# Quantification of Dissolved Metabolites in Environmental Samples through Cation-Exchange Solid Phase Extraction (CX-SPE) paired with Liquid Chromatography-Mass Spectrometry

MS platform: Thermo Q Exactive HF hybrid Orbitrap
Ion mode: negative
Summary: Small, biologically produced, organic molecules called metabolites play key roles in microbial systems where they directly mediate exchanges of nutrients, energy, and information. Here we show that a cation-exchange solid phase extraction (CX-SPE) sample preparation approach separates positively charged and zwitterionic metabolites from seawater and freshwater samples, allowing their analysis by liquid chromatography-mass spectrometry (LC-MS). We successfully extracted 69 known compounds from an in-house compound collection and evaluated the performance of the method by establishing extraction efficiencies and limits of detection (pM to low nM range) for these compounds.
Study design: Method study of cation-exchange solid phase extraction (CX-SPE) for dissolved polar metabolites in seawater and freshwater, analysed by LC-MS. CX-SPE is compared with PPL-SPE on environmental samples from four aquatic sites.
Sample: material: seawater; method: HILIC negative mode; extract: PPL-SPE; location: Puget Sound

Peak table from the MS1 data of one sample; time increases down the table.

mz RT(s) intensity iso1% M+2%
269.116 1170 4.6e4 - -
212.235 1170 4.3e4 - -
116.024 1171 2.2e5 - -
137.054 1171 5.3e4 - -
201.089 1171 4.9e4 - -
98.024 1172 3.1e5 - -
97.040 1172 3.0e5 - -
146.046 1172 5.0e4 - -
61.017 1176 1.6e5 - -
114.935 1178 7.2e4 - -
227.027 1180 5.9e4 - -
134.972 1180 4.4e4 - -
186.067 1180 4.3e4 - -
61.996 1182 3.1e5 - -
61.036 1182 6.4e4 - -
143.046 1182 4.5e4 - -
69.016 1183 4.6e4 - -
212.131 1184 5.8e4 - -
61.115 1188 1.0e5 - -
114.935 1188 7.7e4 - -
96.996 1188 6.7e4 - -
61.017 1189 3.0e5 - -
61.027 1189 6.4e4 - -
131.061 1189 5.2e4 - -
61.996 1192 2.7e5 - -
227.105 1192 5.3e4 - -
61.017 1193 1.1e5 - -
114.935 1194 7.6e4 - -
66.017 1194 4.6e4 - -
61.027 1196 5.5e4 - -
157.011 1199 6.9e4 - -
61.002 1201 8.7e4 - -
119.048 1203 5.2e4 - -
125.899 1204 5.1e4 - -
68.024 1205 4.7e4 - -
211.912 1205 5.0e4 - -
61.998 1206 7.5e4 - -
61.996 1207 3.1e5 - -
257.116 1207 6.4e4 - -
267.100 1207 6.2e4 - -
211.062 1207 5.9e4 - -
336.868 1207 5.2e4 - -
187.081 1207 4.4e4 - -
97.040 1208 3.5e5 - -
190.073 1208 2.7e5 - -
146.071 1208 2.6e5 - -
151.062 1208 1.5e5 - -
123.030 1208 7.3e4 - -
212.132 1208 7.1e4 - -
227.030 1208 6.0e4 - -
231.089 1208 5.2e4 - -
149.071 1208 5.1e4 - -
221.068 1208 4.6e4 - -
141.000 1209 1.5e5 - -
135.067 1209 1.0e5 - -
180.958 1209 7.6e4 - -
61.017 1210 2.5e5 - -
61.115 1210 1.4e5 - -
392.864 1210 4.8e4 - -
112.014 1212 6.2e4 - -
93.019 1212 5.4e4 - -
66.017 1212 4.8e4 - -
214.081 1213 2.5e5 - -
151.070 1213 5.7e4 - -
376.861 1214 7.8e4 - -
206.068 1215 6.3e4 - -
227.105 1215 4.5e4 - -
129.055 1216 6.3e4 - -
120.019 1217 1.6e5 - -
114.935 1217 8.7e4 - -
146.024 1217 5.8e4 - -
109.003 1217 4.9e4 - -
144.019 1217 4.8e4 - -
186.067 1217 4.8e4 - -
152.082 1217 4.7e4 - -
188.046 1217 4.5e4 - -
93.019 1217 4.4e4 - -
117.020 1218 1.4e5 - -
76.987 1218 1.4e5 - -
156.056 1218 1.4e5 - -
61.115 1218 1.1e5 - -
199.073 1218 8.1e4 - -
93.045 1218 7.6e4 - -
146.046 1218 6.6e4 - -
269.116 1218 6.4e4 - -
174.041 1218 5.7e4 - -
192.089 1218 5.5e4 - -
163.070 1218 4.8e4 - -
131.061 1218 4.7e4 - -
143.045 1218 4.4e4 - -
188.082 1218 4.3e4 - -
154.025 1218 4.2e4 - -
61.002 1219 1.2e5 - -
176.065 1219 6.1e4 - -
158.072 1220 9.0e4 - -
134.864 1223 4.5e4 - -
61.027 1225 6.8e4 - -
212.017 1225 6.7e4 - -
100.998 1225 4.6e4 - -
61.010 1226 4.6e4 - -
